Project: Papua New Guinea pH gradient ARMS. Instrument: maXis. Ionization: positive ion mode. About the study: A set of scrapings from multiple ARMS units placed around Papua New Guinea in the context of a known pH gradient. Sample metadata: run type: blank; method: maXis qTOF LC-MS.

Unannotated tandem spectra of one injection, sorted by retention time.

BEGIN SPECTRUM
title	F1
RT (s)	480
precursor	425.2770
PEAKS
mz:127.1067 ab:77.8 / mz:132.0932 ab:76.4 /
mz:167.1442 ab:91.6 / mz:221.0776 ab:73.6 /
mz:268.2991 ab:80.5 / mz:277.1797 ab:80.5 /
mz:315.1116 ab:82.0 / mz:321.8991 ab:77.8 /
mz:322.8496 ab:88.9 / mz:351.9009 ab:100.0
END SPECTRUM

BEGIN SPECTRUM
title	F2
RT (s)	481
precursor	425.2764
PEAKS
mz:107.9644 ab:65.6 / mz:220.9337 ab:91.8 /
mz:240.0606 ab:100.0 / mz:267.1264 ab:62.3 /
mz:269.1078 ab:82.0 / mz:301.1381 ab:39.3 /
mz:308.8925 ab:47.6 / mz:313.2204 ab:91.8 /
mz:338.9803 ab:100.0 / mz:371.8849 ab:50.8
END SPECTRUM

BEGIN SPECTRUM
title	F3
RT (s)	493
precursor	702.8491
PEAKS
mz:129.9856 ab:26.8 / mz:158.9648 ab:17.5 /
mz:226.9520 ab:100.0 / mz:294.9431 ab:17.5 /
mz:362.9297 ab:17.2 / mz:369.0079 ab:17.8 /
mz:398.8856 ab:18.8 / mz:413.8698 ab:19.8 /
mz:527.9250 ab:19.1 / mz:628.8445 ab:19.8
END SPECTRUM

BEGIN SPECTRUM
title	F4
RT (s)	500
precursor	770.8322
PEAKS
mz:151.8995 ab:15.2 / mz:226.9493 ab:100.0 /
mz:228.9512 ab:15.2 / mz:294.9341 ab:17.4 /
mz:354.8914 ab:21.1 / mz:362.9501 ab:18.3 /
mz:406.9132 ab:19.9 / mz:465.2391 ab:15.5 /
mz:486.8712 ab:15.8 / mz:673.4495 ab:18.6
END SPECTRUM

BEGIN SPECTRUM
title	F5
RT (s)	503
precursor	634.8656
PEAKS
mz:129.9851 ab:11.4 / mz:158.9653 ab:9.6 /
mz:226.9500 ab:100.0 / mz:330.9184 ab:9.2 /
mz:336.2399 ab:11.4 / mz:342.9809 ab:9.8 /
mz:362.9274 ab:9.2 / mz:378.9205 ab:11.8 /
mz:383.8956 ab:10.8 / mz:432.1643 ab:10.8
END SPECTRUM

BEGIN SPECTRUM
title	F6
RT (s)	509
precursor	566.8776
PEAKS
mz:158.9615 ab:29.2 / mz:226.0229 ab:15.5 /
mz:226.9522 ab:100.0 / mz:284.2988 ab:11.9 /
mz:301.8951 ab:12.5 / mz:381.2932 ab:13.1 /
mz:382.2927 ab:15.5 / mz:461.1301 ab:12.2 /
mz:465.2505 ab:14.3 / mz:531.9346 ab:23.9
END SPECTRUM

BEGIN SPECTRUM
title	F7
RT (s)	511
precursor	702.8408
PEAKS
mz:158.9688 ab:15.5 / mz:226.9060 ab:17.5 /
mz:226.9497 ab:100.0 / mz:227.9565 ab:28.9 /
mz:326.2297 ab:14.3 / mz:362.9285 ab:30.3 /
mz:381.3120 ab:14.6 / mz:386.9053 ab:15.2 /
mz:430.9270 ab:14.6 / mz:633.3441 ab:14.3
END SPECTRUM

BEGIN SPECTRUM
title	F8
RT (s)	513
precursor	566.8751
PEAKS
mz:92.9981 ab:16.5 / mz:130.0514 ab:16.2 /
mz:158.9633 ab:32.7 / mz:226.9530 ab:100.0 /
mz:227.9523 ab:26.7 / mz:235.1337 ab:15.6 /
mz:331.1912 ab:15.3 / mz:372.8793 ab:16.5 /
mz:430.9131 ab:15.6 / mz:455.3226 ab:14.5
END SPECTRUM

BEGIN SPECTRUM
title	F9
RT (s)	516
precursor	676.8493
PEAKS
mz:170.9662 ab:14.7 / mz:200.9516 ab:100.0 /
mz:201.9587 ab:14.7 / mz:217.9462 ab:14.5 /
mz:226.9496 ab:44.0 / mz:311.1393 ab:15.2 /
mz:312.1054 ab:14.7 / mz:336.9263 ab:19.3 /
mz:339.1606 ab:13.7 / mz:378.9113 ab:13.7
END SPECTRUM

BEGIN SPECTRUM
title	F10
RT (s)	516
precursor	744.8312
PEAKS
mz:200.9543 ab:23.4 / mz:226.9493 ab:23.7 /
mz:336.9255 ab:36.1 / mz:337.9411 ab:24.4 /
mz:382.3235 ab:15.9 / mz:385.2370 ab:100.0 /
mz:386.2285 ab:25.5 / mz:387.2471 ab:24.6 /
mz:404.9104 ab:20.0 / mz:472.9020 ab:18.4
END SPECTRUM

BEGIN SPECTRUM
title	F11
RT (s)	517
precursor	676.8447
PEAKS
mz:135.0100 ab:16.5 / mz:158.9622 ab:14.8 /
mz:200.9546 ab:100.0 / mz:226.9524 ab:18.8 /
mz:243.9430 ab:17.4 / mz:268.9850 ab:20.9 /
mz:312.1696 ab:18.6 / mz:336.9278 ab:28.4 /
mz:388.8634 ab:19.7 / mz:456.8467 ab:15.6
END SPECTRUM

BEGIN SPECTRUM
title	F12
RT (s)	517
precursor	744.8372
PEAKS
mz:158.9630 ab:13.8 / mz:200.9518 ab:20.8 /
mz:200.9987 ab:9.7 / mz:226.9504 ab:13.2 /
mz:336.9274 ab:12.9 / mz:365.9426 ab:8.8 /
mz:385.2357 ab:100.0 / mz:386.2407 ab:35.4 /
mz:406.9093 ab:8.5 / mz:472.8969 ab:17.5
END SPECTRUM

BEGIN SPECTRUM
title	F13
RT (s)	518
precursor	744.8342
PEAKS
mz:132.9656 ab:8.1 / mz:153.0919 ab:7.6 /
mz:200.9538 ab:23.6 / mz:226.9505 ab:10.8 /
mz:287.1219 ab:9.6 / mz:336.9287 ab:24.3 /
mz:385.2343 ab:100.0 / mz:386.2358 ab:28.6 /
mz:404.9182 ab:11.9 / mz:495.8368 ab:7.6
END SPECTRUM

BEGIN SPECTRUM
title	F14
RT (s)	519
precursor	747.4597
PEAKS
mz:200.9530 ab:15.8 / mz:226.9458 ab:5.7 /
mz:336.9261 ab:11.9 / mz:362.9181 ab:4.8 /
mz:385.2310 ab:100.0 / mz:386.2335 ab:29.2 /
mz:386.2867 ab:5.0 / mz:404.9096 ab:6.9 /
mz:452.8561 ab:5.2 / mz:514.8863 ab:4.9
END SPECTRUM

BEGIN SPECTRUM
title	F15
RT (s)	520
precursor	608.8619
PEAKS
mz:200.9513 ab:100.0 / mz:201.0276 ab:15.2 /
mz:201.9588 ab:13.8 / mz:247.1474 ab:13.1 /
mz:249.1597 ab:24.8 / mz:304.9089 ab:15.2 /
mz:329.2437 ab:13.1 / mz:336.9303 ab:23.4 /
mz:385.2308 ab:16.8 / mz:404.9160 ab:14.3
END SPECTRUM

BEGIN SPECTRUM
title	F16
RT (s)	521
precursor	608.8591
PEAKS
mz:133.9819 ab:12.4 / mz:158.9600 ab:11.0 /
mz:200.9534 ab:100.0 / mz:226.9528 ab:14.3 /
mz:230.9255 ab:12.0 / mz:249.1536 ab:13.2 /
mz:265.9635 ab:22.2 / mz:270.9842 ab:13.6 /
mz:295.9482 ab:11.0 / mz:336.9263 ab:13.2
END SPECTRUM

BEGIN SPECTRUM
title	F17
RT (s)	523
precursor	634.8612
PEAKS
mz:158.9627 ab:31.8 / mz:226.9502 ab:100.0 /
mz:227.7426 ab:8.3 / mz:228.9516 ab:8.5 /
mz:249.1010 ab:8.1 / mz:294.9370 ab:13.4 /
mz:296.9520 ab:8.5 / mz:305.1287 ab:8.8 /
mz:305.2469 ab:7.8 / mz:450.4084 ab:7.8
END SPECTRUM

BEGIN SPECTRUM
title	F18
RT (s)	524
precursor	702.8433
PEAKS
mz:158.9647 ab:16.1 / mz:226.9512 ab:100.0 /
mz:227.9532 ab:25.7 / mz:277.8881 ab:14.8 /
mz:291.9085 ab:14.8 / mz:294.9363 ab:21.9 /
mz:362.9272 ab:17.8 / mz:417.9237 ab:19.7 /
mz:582.9974 ab:14.8 / mz:655.3942 ab:13.1
END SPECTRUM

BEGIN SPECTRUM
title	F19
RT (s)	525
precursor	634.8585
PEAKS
mz:158.9617 ab:22.7 / mz:226.9539 ab:100.0 /
mz:228.9589 ab:9.4 / mz:362.9258 ab:15.6 /
mz:430.9102 ab:12.9 / mz:434.8770 ab:10.0 /
mz:436.8756 ab:10.2 / mz:455.1370 ab:8.6 /
mz:598.4109 ab:14.8 / mz:633.3358 ab:9.4
END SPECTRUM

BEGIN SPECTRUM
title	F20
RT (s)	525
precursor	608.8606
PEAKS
mz:158.9650 ab:20.5 / mz:200.9532 ab:100.0 /
mz:202.9583 ab:10.3 / mz:226.9553 ab:25.4 /
mz:243.1173 ab:12.0 / mz:385.2483 ab:10.8 /
mz:450.1744 ab:9.1 / mz:475.2245 ab:13.0 /
mz:475.2592 ab:14.2 / mz:480.8465 ab:9.3
END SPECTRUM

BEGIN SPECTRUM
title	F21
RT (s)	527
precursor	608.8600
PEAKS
mz:158.9667 ab:9.8 / mz:181.0008 ab:10.2 /
mz:200.9530 ab:100.0 / mz:200.9900 ab:13.5 /
mz:202.9671 ab:12.9 / mz:226.9541 ab:35.9 /
mz:270.9775 ab:11.8 / mz:306.8994 ab:11.5 /
mz:336.9263 ab:11.1 / mz:524.8997 ab:9.8
END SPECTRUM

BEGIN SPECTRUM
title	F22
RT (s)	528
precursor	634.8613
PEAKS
mz:158.9644 ab:21.3 / mz:226.9528 ab:100.0 /
mz:272.9124 ab:13.9 / mz:279.1018 ab:10.8 /
mz:279.1949 ab:11.7 / mz:294.9463 ab:12.5 /
mz:299.1770 ab:10.4 / mz:430.9023 ab:11.2 /
mz:565.3040 ab:9.8 / mz:574.4926 ab:11.7
END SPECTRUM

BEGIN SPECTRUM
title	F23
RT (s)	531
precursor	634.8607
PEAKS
mz:158.9613 ab:22.2 / mz:226.9512 ab:100.0 /
mz:228.9532 ab:11.2 / mz:294.9440 ab:13.0 /
mz:368.8847 ab:15.8 / mz:378.2665 ab:12.5 /
mz:430.1317 ab:10.5 / mz:430.8419 ab:11.4 /
mz:502.8944 ab:14.7 / mz:632.4515 ab:9.7
END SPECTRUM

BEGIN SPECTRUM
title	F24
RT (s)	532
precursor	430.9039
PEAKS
mz:90.9747 ab:13.6 / mz:123.0824 ab:11.7 /
mz:158.9637 ab:100.0 / mz:179.0087 ab:12.8 /
mz:197.0256 ab:15.8 / mz:199.0702 ab:17.4 /
mz:226.9505 ab:38.4 / mz:311.2905 ab:15.5 /
mz:321.2499 ab:16.3 / mz:429.3132 ab:14.2
END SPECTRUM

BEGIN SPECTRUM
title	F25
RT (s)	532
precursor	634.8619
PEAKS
mz:158.9642 ab:23.7 / mz:179.0620 ab:11.0 /
mz:221.1163 ab:11.0 / mz:226.9505 ab:100.0 /
mz:227.0028 ab:11.0 / mz:228.9543 ab:11.2 /
mz:362.9324 ab:15.0 / mz:363.9268 ab:13.3 /
mz:407.3703 ab:14.1 / mz:633.2512 ab:11.0
END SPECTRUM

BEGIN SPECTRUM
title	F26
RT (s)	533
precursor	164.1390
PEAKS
mz:105.0583 ab:19.3 / mz:120.0805 ab:49.3 /
mz:134.0938 ab:56.2 / mz:135.1033 ab:100.0 /
mz:136.1067 ab:22.4 / mz:148.1161 ab:33.4 /
mz:149.1074 ab:23.8 / mz:149.1228 ab:17.6 /
mz:150.1300 ab:18.6 / mz:164.1373 ab:20.3
END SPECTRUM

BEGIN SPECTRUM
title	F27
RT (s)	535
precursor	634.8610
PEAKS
mz:158.9652 ab:25.9 / mz:193.0908 ab:9.5 /
mz:214.1212 ab:11.9 / mz:226.9510 ab:100.0 /
mz:227.9512 ab:11.1 / mz:228.9539 ab:15.7 /
mz:289.1358 ab:11.4 / mz:294.9378 ab:18.0 /
mz:301.9067 ab:9.2 / mz:362.9348 ab:10.4
END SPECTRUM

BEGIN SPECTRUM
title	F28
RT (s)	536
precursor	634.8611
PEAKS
mz:158.9615 ab:26.6 / mz:168.0031 ab:11.0 /
mz:226.8745 ab:8.9 / mz:226.9501 ab:100.0 /
mz:228.9594 ab:8.0 / mz:271.8944 ab:8.0 /
mz:294.9341 ab:15.7 / mz:396.8780 ab:9.2 /
mz:561.4527 ab:8.9 / mz:634.8582 ab:8.2
END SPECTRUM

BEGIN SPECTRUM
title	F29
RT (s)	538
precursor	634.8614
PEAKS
mz:140.9606 ab:10.8 / mz:158.8554 ab:11.9 /
mz:158.9654 ab:35.7 / mz:200.9515 ab:10.2 /
mz:226.9512 ab:100.0 / mz:277.1449 ab:12.3 /
mz:329.2455 ab:16.3 / mz:362.9247 ab:15.9 /
mz:367.1776 ab:13.0 / mz:383.8917 ab:11.0
END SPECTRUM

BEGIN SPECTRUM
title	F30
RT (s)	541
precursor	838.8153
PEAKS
mz:108.9447 ab:12.7 / mz:226.9502 ab:35.7 /
mz:255.9394 ab:12.2 / mz:362.9280 ab:100.0 /
mz:395.9105 ab:11.9 / mz:430.9174 ab:85.4 /
mz:431.9324 ab:15.3 / mz:456.6660 ab:28.1 /
mz:498.9053 ab:19.3 / mz:634.8734 ab:20.4
END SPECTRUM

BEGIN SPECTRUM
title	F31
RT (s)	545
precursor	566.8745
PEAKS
mz:158.9652 ab:27.2 / mz:159.9648 ab:9.4 /
mz:181.0865 ab:10.7 / mz:226.9524 ab:100.0 /
mz:227.9517 ab:8.3 / mz:228.9521 ab:7.3 /
mz:237.1133 ab:7.0 / mz:393.3064 ab:7.6 /
mz:442.2380 ab:7.4 / mz:506.5596 ab:7.4
END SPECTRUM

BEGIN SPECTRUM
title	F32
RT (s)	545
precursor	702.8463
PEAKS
mz:158.9647 ab:15.5 / mz:226.9535 ab:100.0 /
mz:280.8969 ab:12.7 / mz:288.9275 ab:11.9 /
mz:294.9428 ab:12.3 / mz:362.9246 ab:47.2 /
mz:364.9529 ab:11.9 / mz:449.8795 ab:12.1 /
mz:469.9254 ab:12.1 / mz:669.9221 ab:12.1
END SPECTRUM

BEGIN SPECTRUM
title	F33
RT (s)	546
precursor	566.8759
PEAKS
mz:46.9116 ab:9.7 / mz:158.9643 ab:46.0 /
mz:226.9503 ab:100.0 / mz:227.9583 ab:9.1 /
mz:243.9326 ab:11.7 / mz:294.9284 ab:8.6 /
mz:314.8520 ab:8.6 / mz:382.2674 ab:9.1 /
mz:434.8910 ab:8.8 / mz:563.3853 ab:9.4
END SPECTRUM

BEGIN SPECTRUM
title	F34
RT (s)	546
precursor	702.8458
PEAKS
mz:129.9829 ab:9.5 / mz:158.9643 ab:7.9 /
mz:195.1042 ab:9.5 / mz:226.9508 ab:100.0 /
mz:242.9483 ab:9.5 / mz:294.9340 ab:12.8 /
mz:362.8355 ab:9.1 / mz:362.9245 ab:35.6 /
mz:365.8975 ab:9.3 / mz:586.8423 ab:7.9
END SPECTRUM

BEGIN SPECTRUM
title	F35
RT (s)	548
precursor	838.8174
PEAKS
mz:226.9476 ab:51.8 / mz:294.9375 ab:23.2 /
mz:362.9232 ab:44.3 / mz:362.9864 ab:32.8 /
mz:430.9128 ab:100.0 / mz:498.8998 ab:76.2 /
mz:499.9087 ab:23.8 / mz:529.0019 ab:17.8 /
mz:566.8932 ab:31.0 / mz:647.8983 ab:18.1
END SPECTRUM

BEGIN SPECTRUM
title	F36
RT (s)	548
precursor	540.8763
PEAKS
mz:173.0792 ab:17.2 / mz:200.9511 ab:100.0 /
mz:202.9567 ab:13.7 / mz:228.9932 ab:14.5 /
mz:265.9615 ab:16.3 / mz:267.9614 ab:14.0 /
mz:310.9209 ab:15.7 / mz:337.1230 ab:13.7 /
mz:472.2405 ab:16.3 / mz:494.2232 ab:17.7
END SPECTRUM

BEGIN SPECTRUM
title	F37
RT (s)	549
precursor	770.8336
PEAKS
mz:158.9690 ab:17.5 / mz:226.9512 ab:95.8 /
mz:243.9607 ab:19.3 / mz:294.9404 ab:18.4 /
mz:362.9267 ab:37.2 / mz:364.9275 ab:17.8 /
mz:430.9065 ab:100.0 / mz:498.9020 ab:56.5 /
mz:566.8827 ab:43.2 / mz:636.8882 ab:18.4
END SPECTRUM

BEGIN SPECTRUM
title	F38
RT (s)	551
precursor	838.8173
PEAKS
mz:135.0014 ab:16.8 / mz:211.1008 ab:14.2 /
mz:226.9544 ab:39.9 / mz:362.9228 ab:80.0 /
mz:430.9111 ab:100.0 / mz:462.8475 ab:14.7 /
mz:498.9054 ab:31.5 / mz:566.8903 ab:38.6 /
mz:742.6396 ab:15.2 / mz:744.8596 ab:14.7
END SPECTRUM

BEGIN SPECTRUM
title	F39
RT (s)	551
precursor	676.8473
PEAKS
mz:226.9504 ab:25.6 / mz:304.9233 ab:19.6 /
mz:336.9297 ab:100.0 / mz:337.9355 ab:28.9 /
mz:362.9341 ab:16.6 / mz:393.3010 ab:17.2 /
mz:404.9119 ab:60.7 / mz:421.9035 ab:16.6 /
mz:430.9140 ab:22.6 / mz:472.8998 ab:22.3
END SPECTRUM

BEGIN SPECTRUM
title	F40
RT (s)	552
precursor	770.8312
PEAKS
mz:158.9694 ab:19.8 / mz:226.9531 ab:100.0 /
mz:294.9372 ab:35.8 / mz:362.9274 ab:82.5 /
mz:393.2845 ab:24.0 / mz:394.2979 ab:22.7 /
mz:395.2961 ab:13.0 / mz:413.2551 ab:18.5 /
mz:430.9101 ab:72.9 / mz:492.8794 ab:13.3
END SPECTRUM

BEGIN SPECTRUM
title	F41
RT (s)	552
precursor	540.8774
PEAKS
mz:135.0757 ab:16.3 / mz:158.9614 ab:23.7 /
mz:173.0781 ab:29.5 / mz:200.9525 ab:100.0 /
mz:226.9506 ab:30.2 / mz:242.9604 ab:16.3 /
mz:265.9747 ab:21.5 / mz:293.1398 ab:18.8 /
mz:336.9260 ab:23.7 / mz:474.3061 ab:17.5
END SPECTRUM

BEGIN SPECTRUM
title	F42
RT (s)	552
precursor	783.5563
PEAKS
mz:226.9525 ab:7.6 / mz:294.9338 ab:4.6 /
mz:393.2969 ab:100.0 / mz:394.2991 ab:17.8 /
mz:409.2660 ab:8.0 / mz:413.2630 ab:53.6 /
mz:413.4874 ab:4.0 / mz:414.2662 ab:22.6
END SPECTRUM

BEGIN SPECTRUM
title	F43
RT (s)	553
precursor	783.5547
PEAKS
mz:378.9241 ab:5.8 / mz:393.2975 ab:100.0 /
mz:394.2997 ab:29.6 / mz:395.3055 ab:5.2 /
mz:413.2658 ab:71.6 / mz:414.2710 ab:22.3
END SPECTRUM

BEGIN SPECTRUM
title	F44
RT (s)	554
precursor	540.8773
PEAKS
mz:158.9689 ab:10.7 / mz:171.0569 ab:15.4 /
mz:173.0801 ab:16.6 / mz:174.0817 ab:9.3 /
mz:184.0788 ab:11.2 / mz:197.9675 ab:10.2 /
mz:200.9528 ab:100.0 / mz:201.9556 ab:9.5 /
mz:226.9481 ab:10.7 / mz:279.1540 ab:12.9
END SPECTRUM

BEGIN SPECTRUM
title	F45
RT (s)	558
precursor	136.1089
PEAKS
mz:91.0542 ab:11.6 / mz:105.0587 ab:11.8 /
mz:106.0636 ab:55.0 / mz:108.0839 ab:12.4 /
mz:120.0828 ab:12.4 / mz:121.0879 ab:100.0 /
mz:122.0908 ab:23.7 / mz:131.9050 ab:10.5 /
mz:134.1004 ab:13.6 / mz:136.1103 ab:31.4
END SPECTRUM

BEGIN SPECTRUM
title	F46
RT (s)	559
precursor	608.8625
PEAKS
mz:132.9657 ab:11.6 / mz:158.9609 ab:10.8 /
mz:200.9535 ab:100.0 / mz:226.9538 ab:15.7 /
mz:239.9675 ab:10.5 / mz:242.9239 ab:9.8 /
mz:267.0673 ab:12.8 / mz:306.9256 ab:10.1 /
mz:336.9243 ab:18.9 / mz:351.2875 ab:12.1
END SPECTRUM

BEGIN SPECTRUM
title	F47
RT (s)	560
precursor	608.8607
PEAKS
mz:133.9798 ab:7.6 / mz:173.1141 ab:6.7 /
mz:200.9521 ab:100.0 / mz:226.9465 ab:10.7 /
mz:265.9694 ab:9.3 / mz:268.9641 ab:7.8 /
mz:336.9250 ab:23.0 / mz:355.1818 ab:7.4 /
mz:378.9063 ab:6.9 / mz:606.4688 ab:6.5
END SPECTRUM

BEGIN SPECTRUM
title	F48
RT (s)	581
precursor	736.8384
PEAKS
mz:158.9632 ab:41.2 / mz:200.9530 ab:25.7 /
mz:217.9423 ab:18.2 / mz:226.9548 ab:100.0 /
mz:267.0607 ab:18.9 / mz:283.1112 ab:18.6 /
mz:362.9202 ab:61.8 / mz:363.9439 ab:22.0 /
mz:430.9185 ab:42.2 / mz:462.8782 ab:20.6
END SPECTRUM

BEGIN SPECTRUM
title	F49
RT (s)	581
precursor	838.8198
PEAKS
mz:158.9630 ab:23.9 / mz:226.9509 ab:51.0 /
mz:268.9406 ab:9.7 / mz:294.9449 ab:16.7 /
mz:362.9279 ab:54.2 / mz:363.9233 ab:9.2 /
mz:430.9139 ab:100.0 / mz:431.9118 ab:14.1 /
mz:491.0402 ab:9.2 / mz:566.8917 ab:12.0
END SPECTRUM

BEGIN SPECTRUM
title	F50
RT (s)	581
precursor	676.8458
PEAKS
mz:158.9614 ab:21.4 / mz:200.9531 ab:38.4 /
mz:226.9505 ab:39.5 / mz:265.9723 ab:20.9 /
mz:336.9277 ab:100.0 / mz:404.9108 ab:43.3 /
mz:472.9030 ab:33.0 / mz:473.8894 ab:17.9 /
mz:498.8949 ab:27.7 / mz:540.8738 ab:20.9
END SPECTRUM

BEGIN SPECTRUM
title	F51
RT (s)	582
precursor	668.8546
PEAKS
mz:158.9659 ab:17.1 / mz:226.9494 ab:100.0 /
mz:251.0874 ab:15.6 / mz:298.9173 ab:15.3 /
mz:362.9203 ab:34.0 / mz:430.9070 ab:22.3 /
mz:464.9829 ab:17.1 / mz:465.2276 ab:18.4 /
mz:498.8999 ab:20.0 / mz:634.8745 ab:14.6
END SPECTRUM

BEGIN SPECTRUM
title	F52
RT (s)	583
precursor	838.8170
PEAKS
mz:158.9643 ab:15.9 / mz:226.9530 ab:80.1 /
mz:294.9402 ab:31.5 / mz:362.9250 ab:100.0 /
mz:430.9126 ab:68.3 / mz:498.9027 ab:15.5 /
mz:540.8978 ab:12.9 / mz:566.8862 ab:33.3 /
mz:634.8857 ab:14.9 / mz:770.8699 ab:17.7
END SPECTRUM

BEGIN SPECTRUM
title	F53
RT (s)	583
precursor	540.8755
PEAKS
mz:122.9205 ab:9.0 / mz:135.0046 ab:7.7 /
mz:158.9609 ab:8.0 / mz:200.9512 ab:100.0 /
mz:226.9555 ab:29.4 / mz:242.9263 ab:6.4 /
mz:276.8670 ab:8.5 / mz:319.1967 ab:8.4 /
mz:472.3026 ab:7.1 / mz:505.3611 ab:6.8
END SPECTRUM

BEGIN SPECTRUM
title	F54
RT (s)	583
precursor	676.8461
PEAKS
mz:158.9634 ab:28.4 / mz:200.9517 ab:54.6 /
mz:226.9519 ab:41.2 / mz:336.9249 ab:64.1 /
mz:337.9321 ab:20.1 / mz:362.9256 ab:19.8 /
mz:404.9146 ab:100.0 / mz:447.9033 ab:19.2 /
mz:472.9016 ab:51.3 / mz:540.8920 ab:59.0
END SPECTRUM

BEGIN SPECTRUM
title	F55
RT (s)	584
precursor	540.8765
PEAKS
mz:134.0211 ab:14.8 / mz:158.9644 ab:17.6 /
mz:174.9544 ab:12.9 / mz:200.9499 ab:100.0 /
mz:226.9530 ab:33.5 / mz:238.9143 ab:13.2 /
mz:311.9283 ab:15.1 / mz:336.9277 ab:15.7 /
mz:525.3483 ab:16.5 / mz:537.6861 ab:13.5
END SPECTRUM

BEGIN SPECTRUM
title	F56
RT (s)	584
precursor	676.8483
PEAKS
mz:158.9664 ab:20.4 / mz:226.9502 ab:33.2 /
mz:336.9262 ab:63.3 / mz:360.9961 ab:15.7 /
mz:362.9311 ab:30.1 / mz:363.9212 ab:17.1 /
mz:404.9171 ab:100.0 / mz:472.9023 ab:52.8 /
mz:540.8861 ab:22.7 / mz:566.8809 ab:17.1
END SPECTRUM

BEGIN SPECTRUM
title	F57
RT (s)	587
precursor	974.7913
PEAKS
mz:158.9639 ab:26.6 / mz:226.9521 ab:100.0 /
mz:266.9760 ab:18.9 / mz:430.9130 ab:67.1 /
mz:431.9149 ab:25.4 / mz:498.9020 ab:48.5 /
mz:566.8889 ab:65.0 / mz:634.8689 ab:54.8 /
mz:702.8764 ab:31.1 / mz:839.1952 ab:20.4
END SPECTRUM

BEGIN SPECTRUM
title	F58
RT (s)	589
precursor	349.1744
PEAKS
mz:149.1214 ab:100.0 / mz:294.7820 ab:32.8 /
mz:331.2160 ab:81.0 / mz:347.2518 ab:58.6
END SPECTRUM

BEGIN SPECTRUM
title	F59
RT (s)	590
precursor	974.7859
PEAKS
mz:226.9515 ab:18.4 / mz:244.9470 ab:13.1 /
mz:265.9588 ab:14.4 / mz:430.9144 ab:100.0 /
mz:493.2778 ab:14.9 / mz:498.8928 ab:53.5 /
mz:566.8869 ab:55.8 / mz:634.8823 ab:30.1 /
mz:702.8453 ab:18.7 / mz:838.8940 ab:13.9
END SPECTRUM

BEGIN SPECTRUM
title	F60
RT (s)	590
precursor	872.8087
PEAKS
mz:106.9530 ab:20.7 / mz:158.9630 ab:28.7 /
mz:226.9502 ab:100.0 / mz:306.8936 ab:25.7 /
mz:362.9273 ab:24.3 / mz:378.9012 ab:23.7 /
mz:430.9163 ab:36.7 / mz:474.8991 ab:26.3 /
mz:498.9177 ab:29.0 / mz:566.9764 ab:19.3
END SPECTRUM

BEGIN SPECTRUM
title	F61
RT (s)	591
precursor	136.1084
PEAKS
mz:93.0563 ab:14.6 / mz:93.0693 ab:9.0 /
mz:106.0658 ab:24.6 / mz:108.0671 ab:9.3 /
mz:120.0802 ab:79.7 / mz:120.1006 ab:9.8 /
mz:121.0876 ab:100.0 / mz:122.0865 ab:15.1 /
mz:134.0957 ab:17.0 / mz:136.1114 ab:33.9
END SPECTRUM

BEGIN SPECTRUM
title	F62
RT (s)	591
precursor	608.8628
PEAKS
mz:158.9637 ab:7.1 / mz:200.9512 ab:100.0 /
mz:201.9553 ab:6.3 / mz:226.9474 ab:20.6 /
mz:227.9643 ab:8.6 / mz:298.9092 ab:5.8 /
mz:322.9794 ab:5.7 / mz:336.9259 ab:12.7 /
mz:493.8603 ab:5.5 / mz:586.8699 ab:6.1
END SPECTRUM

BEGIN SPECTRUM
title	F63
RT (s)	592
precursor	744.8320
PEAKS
mz:226.9498 ab:44.7 / mz:294.9394 ab:24.4 /
mz:336.9241 ab:41.9 / mz:338.0810 ab:17.3 /
mz:378.9081 ab:22.5 / mz:404.9155 ab:40.8 /
mz:472.8995 ab:100.0 / mz:540.8832 ab:56.4 /
mz:634.8740 ab:22.2 / mz:719.8680 ab:20.8
END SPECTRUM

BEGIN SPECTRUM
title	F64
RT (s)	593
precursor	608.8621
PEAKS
mz:158.9607 ab:15.2 / mz:200.9512 ab:100.0 /
mz:200.9900 ab:12.8 / mz:201.9598 ab:24.9 /
mz:226.9510 ab:56.9 / mz:243.9415 ab:20.8 /
mz:268.9396 ab:23.4 / mz:280.8887 ab:12.6 /
mz:336.9290 ab:18.2 / mz:337.9344 ab:14.0
END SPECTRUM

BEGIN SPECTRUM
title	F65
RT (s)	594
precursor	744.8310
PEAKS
mz:226.9514 ab:100.0 / mz:268.9358 ab:39.7 /
mz:293.9301 ab:20.5 / mz:336.9262 ab:70.6 /
mz:362.9251 ab:35.3 / mz:404.9075 ab:21.2 /
mz:430.9120 ab:20.5 / mz:470.9042 ab:20.5 /
mz:472.8973 ab:79.4 / mz:537.9077 ab:21.6
END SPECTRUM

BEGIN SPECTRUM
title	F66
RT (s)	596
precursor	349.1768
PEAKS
mz:226.0354 ab:6.1 / mz:228.0506 ab:12.2 /
mz:235.1193 ab:8.1 / mz:248.0076 ab:9.9 /
mz:291.1451 ab:7.4 / mz:315.2705 ab:11.9 /
mz:347.2493 ab:7.4 / mz:349.1813 ab:100.0
END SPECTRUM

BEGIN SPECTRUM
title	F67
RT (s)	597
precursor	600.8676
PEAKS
mz:158.9638 ab:16.9 / mz:193.0852 ab:15.0 /
mz:226.9504 ab:100.0 / mz:336.9170 ab:13.9 /
mz:362.9240 ab:17.1 / mz:394.9083 ab:16.7 /
mz:430.9119 ab:27.5 / mz:498.9004 ab:23.0 /
mz:568.8578 ab:14.5 / mz:599.3502 ab:14.3
END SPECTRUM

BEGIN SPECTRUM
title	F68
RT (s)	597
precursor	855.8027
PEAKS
mz:158.9664 ab:29.4 / mz:226.9510 ab:100.0 /
mz:227.9522 ab:25.8 / mz:265.9600 ab:37.6 /
mz:310.9186 ab:22.2 / mz:311.0172 ab:24.2 /
mz:362.9237 ab:37.3 / mz:446.9022 ab:30.1 /
mz:498.9121 ab:25.2 / mz:515.8885 ab:38.6
END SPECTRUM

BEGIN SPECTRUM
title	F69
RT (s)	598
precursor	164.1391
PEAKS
mz:120.0783 ab:25.3 / mz:120.0988 ab:15.5 /
mz:121.0910 ab:12.8 / mz:134.0947 ab:99.6 /
mz:135.1032 ab:100.0 / mz:136.1057 ab:12.6 /
mz:139.0574 ab:11.2 / mz:148.1143 ab:25.8 /
mz:149.1203 ab:37.2 / mz:164.1405 ab:11.9
END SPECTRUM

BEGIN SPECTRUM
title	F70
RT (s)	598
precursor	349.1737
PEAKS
mz:179.0629 ab:100.0
END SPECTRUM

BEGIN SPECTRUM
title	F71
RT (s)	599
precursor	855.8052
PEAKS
mz:158.9588 ab:33.1 / mz:226.9522 ab:100.0 /
mz:242.9258 ab:27.5 / mz:378.9113 ab:46.4 /
mz:406.9445 ab:22.9 / mz:430.9211 ab:30.8 /
mz:446.8999 ab:48.0 / mz:447.9024 ab:43.7 /
mz:472.8976 ab:28.1 / mz:624.9039 ab:22.9
END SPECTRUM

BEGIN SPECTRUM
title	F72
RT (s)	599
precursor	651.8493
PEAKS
mz:158.9619 ab:31.8 / mz:174.9351 ab:20.9 /
mz:174.9535 ab:15.6 / mz:200.9541 ab:30.0 /
mz:218.9178 ab:14.4 / mz:226.9499 ab:100.0 /
mz:243.9413 ab:21.8 / mz:307.1682 ab:14.4 /
mz:362.9329 ab:17.8 / mz:378.9181 ab:13.5
END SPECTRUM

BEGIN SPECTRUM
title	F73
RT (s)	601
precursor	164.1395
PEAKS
mz:91.0522 ab:8.7 / mz:106.0614 ab:8.9 /
mz:107.0763 ab:10.4 / mz:120.0819 ab:18.8 /
mz:132.0831 ab:9.9 / mz:133.0731 ab:9.9 /
mz:134.0956 ab:41.8 / mz:135.1043 ab:100.0 /
mz:136.1067 ab:11.5 / mz:149.1205 ab:17.3
END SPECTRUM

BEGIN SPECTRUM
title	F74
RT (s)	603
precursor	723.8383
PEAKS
mz:226.9513 ab:100.0 / mz:265.9695 ab:18.5 /
mz:353.0360 ab:19.8 / mz:362.9306 ab:20.6 /
mz:363.9309 ab:16.2 / mz:430.9131 ab:23.0 /
mz:447.9087 ab:20.1 / mz:448.9075 ab:18.3 /
mz:540.8689 ab:18.8 / mz:566.8807 ab:18.5
END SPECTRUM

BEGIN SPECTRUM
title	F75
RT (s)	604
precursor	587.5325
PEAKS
mz:158.9636 ab:68.5 / mz:203.0211 ab:42.3 /
mz:226.9547 ab:100.0 / mz:235.2080 ab:52.3 /
mz:268.0292 ab:43.1 / mz:270.9696 ab:45.4 /
mz:279.1220 ab:47.7 / mz:327.1594 ab:47.7 /
mz:585.0547 ab:63.1 / mz:585.9649 ab:43.8
END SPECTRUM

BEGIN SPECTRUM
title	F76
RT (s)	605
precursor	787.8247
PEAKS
mz:226.9532 ab:100.0 / mz:310.9314 ab:33.2 /
mz:348.0890 ab:19.4 / mz:362.9239 ab:25.1 /
mz:378.9235 ab:21.4 / mz:404.9251 ab:30.9 /
mz:430.9103 ab:25.7 / mz:446.9087 ab:21.4 /
mz:447.9115 ab:23.4 / mz:514.9064 ab:28.6
END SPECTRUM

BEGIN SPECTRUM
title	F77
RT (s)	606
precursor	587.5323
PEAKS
mz:129.9947 ab:31.5 / mz:158.9666 ab:49.8 /
mz:160.9701 ab:31.0 / mz:191.1031 ab:28.4 /
mz:200.9510 ab:50.8 / mz:226.9513 ab:100.0 /
mz:317.1811 ab:31.0 / mz:517.3016 ab:30.5 /
mz:545.8911 ab:33.0 / mz:585.2256 ab:33.5
END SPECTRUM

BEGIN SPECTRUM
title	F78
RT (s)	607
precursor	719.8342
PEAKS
mz:200.9469 ab:18.2 / mz:226.9523 ab:100.0 /
mz:243.9427 ab:24.9 / mz:294.9426 ab:22.9 /
mz:336.1931 ab:15.6 / mz:357.1794 ab:15.8 /
mz:362.9308 ab:46.8 / mz:378.9200 ab:23.9 /
mz:379.9214 ab:20.5 / mz:650.8777 ab:16.1
END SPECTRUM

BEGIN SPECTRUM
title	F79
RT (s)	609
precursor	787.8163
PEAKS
mz:158.9649 ab:32.2 / mz:226.9529 ab:100.0 /
mz:242.9187 ab:27.0 / mz:378.9203 ab:50.3 /
mz:430.9155 ab:49.7 / mz:514.8967 ab:25.3 /
mz:516.8846 ab:23.7 / mz:586.1470 ab:22.7 /
mz:634.8845 ab:21.8 / mz:650.8706 ab:23.4
END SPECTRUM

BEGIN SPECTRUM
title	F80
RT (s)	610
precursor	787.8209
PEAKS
mz:158.9662 ab:35.1 / mz:159.9647 ab:32.2 /
mz:226.9533 ab:100.0 / mz:362.9333 ab:25.3 /
mz:379.9134 ab:52.9 / mz:430.9161 ab:82.8 /
mz:447.9028 ab:25.0 / mz:515.8868 ab:42.2 /
mz:583.8646 ab:35.4 / mz:702.8654 ab:27.3
END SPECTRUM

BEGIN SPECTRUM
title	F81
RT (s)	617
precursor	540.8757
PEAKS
mz:90.9822 ab:12.0 / mz:129.9904 ab:12.4 /
mz:135.0045 ab:11.0 / mz:158.9648 ab:22.6 /
mz:200.9526 ab:100.0 / mz:226.9529 ab:37.6 /
mz:243.9393 ab:14.4 / mz:265.9529 ab:11.4 /
mz:378.9214 ab:11.2 / mz:539.2858 ab:11.4
END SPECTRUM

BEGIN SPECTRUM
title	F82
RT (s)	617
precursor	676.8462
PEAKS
mz:200.9509 ab:21.4 / mz:226.9529 ab:69.8 /
mz:227.9533 ab:30.2 / mz:265.9621 ab:49.7 /
mz:336.9252 ab:100.0 / mz:362.9247 ab:28.9 /
mz:404.9164 ab:66.2 / mz:447.8953 ab:36.0 /
mz:472.8925 ab:51.3 / mz:473.9079 ab:34.1
END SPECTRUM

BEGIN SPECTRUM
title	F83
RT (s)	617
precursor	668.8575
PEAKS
mz:158.9642 ab:28.5 / mz:226.9525 ab:100.0 /
mz:242.9302 ab:17.9 / mz:328.9815 ab:18.8 /
mz:336.9383 ab:27.6 / mz:362.9258 ab:36.7 /
mz:363.9310 ab:21.9 / mz:430.9094 ab:59.3 /
mz:462.8741 ab:17.9 / mz:566.8859 ab:31.3
END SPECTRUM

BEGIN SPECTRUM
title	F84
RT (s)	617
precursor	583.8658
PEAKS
mz:158.9636 ab:25.8 / mz:175.0307 ab:19.2 /
mz:197.9728 ab:17.9 / mz:200.9545 ab:19.5 /
mz:226.9518 ab:100.0 / mz:227.9580 ab:21.2 /
mz:242.9205 ab:28.8 / mz:243.9425 ab:17.6 /
mz:265.9565 ab:17.6 / mz:518.3062 ab:22.2
END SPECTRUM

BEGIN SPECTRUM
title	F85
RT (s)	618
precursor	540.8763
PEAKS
mz:129.9945 ab:19.6 / mz:158.9674 ab:22.7 /
mz:200.9536 ab:100.0 / mz:200.9874 ab:15.2 /
mz:226.9570 ab:16.1 / mz:243.9413 ab:15.2 /
mz:297.1641 ab:17.7 / mz:310.9334 ab:23.3 /
mz:336.9351 ab:17.4 / mz:409.2496 ab:24.2
END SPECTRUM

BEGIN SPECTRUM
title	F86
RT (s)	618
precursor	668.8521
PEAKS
mz:160.9711 ab:18.1 / mz:226.9540 ab:100.0 /
mz:294.9399 ab:24.6 / mz:336.9225 ab:15.7 /
mz:362.9313 ab:36.2 / mz:430.9132 ab:70.6 /
mz:498.9099 ab:19.6 / mz:536.7863 ab:15.1 /
mz:566.8939 ab:34.1 / mz:665.5268 ab:15.1
END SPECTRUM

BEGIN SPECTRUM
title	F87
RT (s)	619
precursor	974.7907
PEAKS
mz:158.9648 ab:47.7 / mz:226.9543 ab:81.9 /
mz:362.9303 ab:60.2 / mz:430.9150 ab:100.0 /
mz:431.9243 ab:25.7 / mz:498.9064 ab:57.2 /
mz:499.9066 ab:29.9 / mz:566.8893 ab:72.7 /
mz:634.8757 ab:38.8 / mz:702.8758 ab:32.6
END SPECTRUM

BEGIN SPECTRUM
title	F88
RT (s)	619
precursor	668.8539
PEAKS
mz:200.9480 ab:15.0 / mz:226.9519 ab:100.0 /
mz:294.9462 ab:22.9 / mz:362.9339 ab:28.4 /
mz:363.9226 ab:12.0 / mz:394.8953 ab:13.6 /
mz:430.9156 ab:39.4 / mz:431.9178 ab:15.0 /
mz:488.8821 ab:12.6 / mz:498.8964 ab:18.9
END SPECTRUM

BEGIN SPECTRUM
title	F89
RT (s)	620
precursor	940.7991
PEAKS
mz:226.9528 ab:100.0 / mz:277.1508 ab:16.8 /
mz:278.1855 ab:17.0 / mz:362.9303 ab:56.2 /
mz:388.2868 ab:18.4 / mz:430.9229 ab:51.1 /
mz:599.3718 ab:15.9 / mz:634.8814 ab:20.5 /
mz:702.8906 ab:19.2 / mz:896.8329 ab:15.9
END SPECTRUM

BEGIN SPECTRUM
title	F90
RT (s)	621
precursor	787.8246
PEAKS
mz:158.9640 ab:16.5 / mz:226.9516 ab:100.0 /
mz:242.9282 ab:21.8 / mz:311.9225 ab:16.9 /
mz:327.2401 ab:11.8 / mz:362.9225 ab:19.2 /
mz:379.9149 ab:22.1 / mz:430.9170 ab:15.1 /
mz:446.8974 ab:15.9 / mz:648.6098 ab:12.2
END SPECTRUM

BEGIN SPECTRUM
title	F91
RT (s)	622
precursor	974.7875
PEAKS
mz:226.9493 ab:79.4 / mz:362.9271 ab:31.0 /
mz:430.9143 ab:100.0 / mz:431.9156 ab:25.4 /
mz:498.9054 ab:44.2 / mz:566.8933 ab:46.9 /
mz:634.8828 ab:61.9 / mz:702.8742 ab:26.7 /
mz:770.8408 ab:19.5 / mz:838.8438 ab:17.3
END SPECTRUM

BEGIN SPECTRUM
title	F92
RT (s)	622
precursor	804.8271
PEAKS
mz:226.9533 ab:100.0 / mz:242.9242 ab:18.9 /
mz:263.1241 ab:16.1 / mz:293.2059 ab:18.6 /
mz:302.7112 ab:16.7 / mz:362.9243 ab:31.1 /
mz:430.9138 ab:23.9 / mz:498.8998 ab:39.7 /
mz:702.8640 ab:26.1 / mz:770.8575 ab:25.3
END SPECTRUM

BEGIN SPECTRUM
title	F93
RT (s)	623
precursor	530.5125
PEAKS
mz:158.9672 ab:36.0 / mz:226.9509 ab:100.0 /
mz:249.1646 ab:21.2 / mz:257.1122 ab:20.2 /
mz:264.2002 ab:19.2 / mz:306.9713 ab:25.7 /
mz:342.2637 ab:21.9 / mz:343.2622 ab:20.9 /
mz:362.9356 ab:44.2 / mz:366.9119 ab:18.2
END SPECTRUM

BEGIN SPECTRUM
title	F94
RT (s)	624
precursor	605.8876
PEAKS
mz:129.9887 ab:25.6 / mz:158.9660 ab:22.0 /
mz:200.9520 ab:100.0 / mz:226.9522 ab:50.2 /
mz:243.9410 ab:17.7 / mz:265.9638 ab:61.0 /
mz:298.9297 ab:20.3 / mz:310.9821 ab:17.7 /
mz:337.2034 ab:14.8 / mz:568.8311 ab:14.1
END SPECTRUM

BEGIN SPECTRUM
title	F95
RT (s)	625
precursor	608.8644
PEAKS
mz:200.9527 ab:65.5 / mz:226.9527 ab:71.6 /
mz:235.1864 ab:20.0 / mz:265.9636 ab:32.5 /
mz:336.8447 ab:26.1 / mz:336.9290 ab:100.0 /
mz:379.9156 ab:28.4 / mz:404.9139 ab:82.3 /
mz:430.9243 ab:41.7 / mz:472.9041 ab:29.3
END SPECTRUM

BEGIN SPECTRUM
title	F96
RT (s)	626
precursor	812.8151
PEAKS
mz:226.9528 ab:100.0 / mz:336.9273 ab:27.5 /
mz:404.9143 ab:25.5 / mz:469.9151 ab:22.3 /
mz:472.9020 ab:20.0 / mz:537.9138 ab:20.3 /
mz:539.9154 ab:20.0 / mz:540.8947 ab:41.2 /
mz:608.8731 ab:25.8 / mz:676.8799 ab:24.4
END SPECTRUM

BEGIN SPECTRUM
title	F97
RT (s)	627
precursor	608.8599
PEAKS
mz:200.9530 ab:48.0 / mz:226.9524 ab:27.8 /
mz:265.9633 ab:20.8 / mz:266.9607 ab:13.5 /
mz:294.9382 ab:17.9 / mz:336.9305 ab:100.0 /
mz:337.9235 ab:13.3 / mz:362.9261 ab:13.5 /
mz:401.9420 ab:18.7 / mz:404.9258 ab:21.3
END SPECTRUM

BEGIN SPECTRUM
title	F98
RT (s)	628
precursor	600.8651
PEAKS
mz:158.9681 ab:17.6 / mz:200.9542 ab:10.6 /
mz:226.9538 ab:100.0 / mz:294.9435 ab:13.6 /
mz:341.0159 ab:10.0 / mz:362.9312 ab:14.7 /
mz:369.8831 ab:9.8 / mz:430.9159 ab:26.6 /
mz:566.8313 ab:10.0 / mz:598.8911 ab:11.1
END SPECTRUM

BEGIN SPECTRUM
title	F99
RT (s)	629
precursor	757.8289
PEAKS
mz:158.9629 ab:24.5 / mz:216.9255 ab:33.4 /
mz:226.9541 ab:100.0 / mz:243.9417 ab:27.8 /
mz:268.9400 ab:27.8 / mz:336.9295 ab:26.6 /
mz:352.9090 ab:34.0 / mz:420.8803 ab:25.1 /
mz:430.9233 ab:26.3 / mz:498.9147 ab:26.9
END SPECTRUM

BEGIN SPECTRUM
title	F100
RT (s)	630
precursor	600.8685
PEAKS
mz:90.9740 ab:12.5 / mz:107.9648 ab:13.1 /
mz:158.9687 ab:19.8 / mz:161.0188 ab:12.0 /
mz:226.9524 ab:100.0 / mz:227.9484 ab:13.4 /
mz:362.9266 ab:27.0 / mz:430.9158 ab:34.5 /
mz:498.9076 ab:22.7 / mz:579.9969 ab:13.1
END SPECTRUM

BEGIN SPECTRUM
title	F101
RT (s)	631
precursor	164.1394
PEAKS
mz:120.0846 ab:42.6 / mz:121.0878 ab:11.4 /
mz:122.0973 ab:13.3 / mz:134.0967 ab:100.0 /
mz:135.1047 ab:98.2 / mz:136.1065 ab:11.7 /
mz:146.0909 ab:17.8 / mz:148.1123 ab:25.4 /
mz:149.1197 ab:29.1 / mz:164.1413 ab:20.6
END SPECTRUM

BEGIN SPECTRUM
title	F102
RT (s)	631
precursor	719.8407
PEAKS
mz:129.9916 ab:20.1 / mz:158.9643 ab:28.8 /
mz:226.9537 ab:100.0 / mz:242.9258 ab:30.0 /
mz:265.9644 ab:20.1 / mz:362.9268 ab:30.3 /
mz:379.9108 ab:31.3 / mz:430.9229 ab:24.5 /
mz:472.9196 ab:20.4 / mz:498.9086 ab:25.1
END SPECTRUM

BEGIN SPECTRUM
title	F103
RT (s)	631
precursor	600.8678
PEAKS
mz:158.9653 ab:29.8 / mz:226.9529 ab:100.0 /
mz:294.9427 ab:13.2 / mz:336.9274 ab:29.6 /
mz:362.9312 ab:34.0 / mz:363.9230 ab:13.6 /
mz:371.2184 ab:12.1 / mz:430.9128 ab:35.8 /
mz:498.8993 ab:25.9 / mz:525.0270 ab:13.0
END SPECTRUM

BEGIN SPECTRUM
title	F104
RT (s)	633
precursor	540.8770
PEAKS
mz:132.9684 ab:13.6 / mz:135.0077 ab:14.9 /
mz:158.9638 ab:37.3 / mz:200.9527 ab:100.0 /
mz:226.9505 ab:31.9 / mz:265.9586 ab:19.5 /
mz:385.2402 ab:17.9 / mz:482.3136 ab:14.3 /
mz:507.2978 ab:15.8 / mz:538.5944 ab:16.1
END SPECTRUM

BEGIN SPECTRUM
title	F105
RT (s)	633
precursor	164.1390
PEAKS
mz:44.9186 ab:12.5 / mz:115.0522 ab:22.1 /
mz:120.0825 ab:25.7 / mz:125.9579 ab:11.2 /
mz:134.0963 ab:75.2 / mz:135.1040 ab:100.0 /
mz:136.1038 ab:17.5 / mz:147.1017 ab:12.1 /
mz:148.1115 ab:17.3 / mz:149.1192 ab:11.2
END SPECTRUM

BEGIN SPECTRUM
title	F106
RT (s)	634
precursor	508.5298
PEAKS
mz:90.9767 ab:69.1 / mz:129.9879 ab:80.2 /
mz:158.9632 ab:100.0 / mz:163.0727 ab:61.7 /
mz:175.9617 ab:61.7 / mz:219.9659 ab:74.1 /
mz:256.2545 ab:49.4 / mz:372.1611 ab:100.0 /
mz:379.1855 ab:48.1 / mz:505.3221 ab:51.9
END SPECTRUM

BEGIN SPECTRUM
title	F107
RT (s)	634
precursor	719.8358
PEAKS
mz:158.9608 ab:20.3 / mz:226.9521 ab:100.0 /
mz:242.9281 ab:43.1 / mz:243.9463 ab:38.9 /
mz:281.1494 ab:19.6 / mz:294.9295 ab:20.6 /
mz:336.9269 ab:21.5 / mz:362.9238 ab:58.8 /
mz:404.8993 ab:20.6 / mz:430.9173 ab:20.9
END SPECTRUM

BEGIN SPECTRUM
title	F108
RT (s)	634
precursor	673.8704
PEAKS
mz:129.9868 ab:17.9 / mz:200.9528 ab:64.7 /
mz:226.9521 ab:100.0 / mz:227.9566 ab:24.4 /
mz:265.9628 ab:35.0 / mz:336.9268 ab:69.2 /
mz:362.9273 ab:25.8 / mz:430.9174 ab:19.0 /
mz:432.9317 ab:17.4 / mz:449.9369 ab:17.1
END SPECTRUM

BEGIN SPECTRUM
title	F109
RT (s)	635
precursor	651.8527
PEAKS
mz:158.9654 ab:51.4 / mz:200.9494 ab:20.2 /
mz:211.9986 ab:16.6 / mz:226.9520 ab:100.0 /
mz:243.9402 ab:32.1 / mz:265.9642 ab:28.2 /
mz:311.9424 ab:17.1 / mz:358.9383 ab:16.0 /
mz:362.9231 ab:16.0 / mz:378.9197 ab:15.7
END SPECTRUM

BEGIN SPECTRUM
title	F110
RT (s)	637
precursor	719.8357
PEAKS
mz:158.9609 ab:39.5 / mz:200.9547 ab:26.3 /
mz:226.9514 ab:100.0 / mz:226.9983 ab:22.5 /
mz:311.9191 ab:20.8 / mz:362.9221 ab:36.2 /
mz:378.9039 ab:22.2 / mz:401.9388 ab:26.9 /
mz:447.9041 ab:20.8 / mz:469.9176 ab:23.3
END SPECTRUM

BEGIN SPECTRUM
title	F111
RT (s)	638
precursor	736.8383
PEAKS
mz:158.9637 ab:24.5 / mz:226.9502 ab:100.0 /
mz:362.9275 ab:47.3 / mz:363.9337 ab:19.1 /
mz:430.9125 ab:62.6 / mz:498.8966 ab:24.7 /
mz:566.8872 ab:26.3 / mz:566.9006 ab:27.1 /
mz:635.8825 ab:18.3 / mz:707.3086 ab:17.7
END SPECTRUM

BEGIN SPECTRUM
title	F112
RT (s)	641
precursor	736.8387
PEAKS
mz:226.9504 ab:100.0 / mz:227.9595 ab:16.1 /
mz:352.8901 ab:20.1 / mz:362.9259 ab:38.1 /
mz:379.9124 ab:18.0 / mz:430.9127 ab:40.2 /
mz:431.9154 ab:24.1 / mz:498.8998 ab:22.5 /
mz:566.8892 ab:34.9 / mz:567.8857 ab:18.8
END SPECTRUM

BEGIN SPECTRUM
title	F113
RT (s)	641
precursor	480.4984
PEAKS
mz:228.2350 ab:88.9 / mz:248.9372 ab:76.2 /
mz:256.2628 ab:100.0 / mz:265.9487 ab:74.6 /
mz:267.0533 ab:82.6 / mz:284.2935 ab:96.8 /
mz:333.1919 ab:82.6 / mz:347.1914 ab:74.6 /
mz:413.2485 ab:71.4 / mz:461.1698 ab:82.6
END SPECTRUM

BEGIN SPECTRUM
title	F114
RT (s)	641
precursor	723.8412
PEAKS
mz:135.0040 ab:23.4 / mz:226.9495 ab:100.0 /
mz:362.9256 ab:31.8 / mz:466.3041 ab:19.9 /
mz:514.8801 ab:20.3 / mz:540.8842 ab:27.7 /
mz:605.8861 ab:20.6 / mz:608.8700 ab:34.3 /
mz:634.8828 ab:22.1 / mz:685.4226 ab:35.2
END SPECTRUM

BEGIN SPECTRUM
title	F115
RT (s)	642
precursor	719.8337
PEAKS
mz:226.9513 ab:100.0 / mz:242.9209 ab:27.1 /
mz:243.9382 ab:18.2 / mz:265.9626 ab:22.3 /
mz:362.9239 ab:39.1 / mz:379.9148 ab:19.2 /
mz:402.9485 ab:17.4 / mz:430.9184 ab:23.8 /
mz:446.9257 ab:18.2 / mz:472.9057 ab:17.7
END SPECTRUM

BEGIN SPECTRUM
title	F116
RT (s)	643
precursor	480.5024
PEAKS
mz:135.1405 ab:76.9 / mz:184.9837 ab:69.2 /
mz:228.2307 ab:83.1 / mz:229.2284 ab:84.6 /
mz:235.0930 ab:73.8 / mz:236.1316 ab:69.2 /
mz:242.9511 ab:81.5 / mz:301.8277 ab:100.0 /
mz:323.1877 ab:64.6 / mz:450.2473 ab:83.1
END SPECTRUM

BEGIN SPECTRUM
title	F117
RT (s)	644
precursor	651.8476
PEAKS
mz:158.9550 ab:24.0 / mz:173.0693 ab:16.5 /
mz:226.9418 ab:100.0 / mz:228.9475 ab:16.5 /
mz:243.9291 ab:27.3 / mz:243.9779 ab:14.9 /
mz:259.9063 ab:14.9 / mz:265.9427 ab:21.8 /
mz:294.9361 ab:15.4 / mz:297.2545 ab:14.9
END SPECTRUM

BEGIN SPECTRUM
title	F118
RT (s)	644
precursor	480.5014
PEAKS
mz:197.9551 ab:46.5 / mz:230.9090 ab:40.4 /
mz:256.2552 ab:100.0 / mz:263.1150 ab:43.4 /
mz:291.2156 ab:57.6 / mz:320.8557 ab:39.4 /
mz:350.9508 ab:54.5 / mz:368.1271 ab:42.4 /
mz:476.4165 ab:47.5 / mz:478.2644 ab:48.5
END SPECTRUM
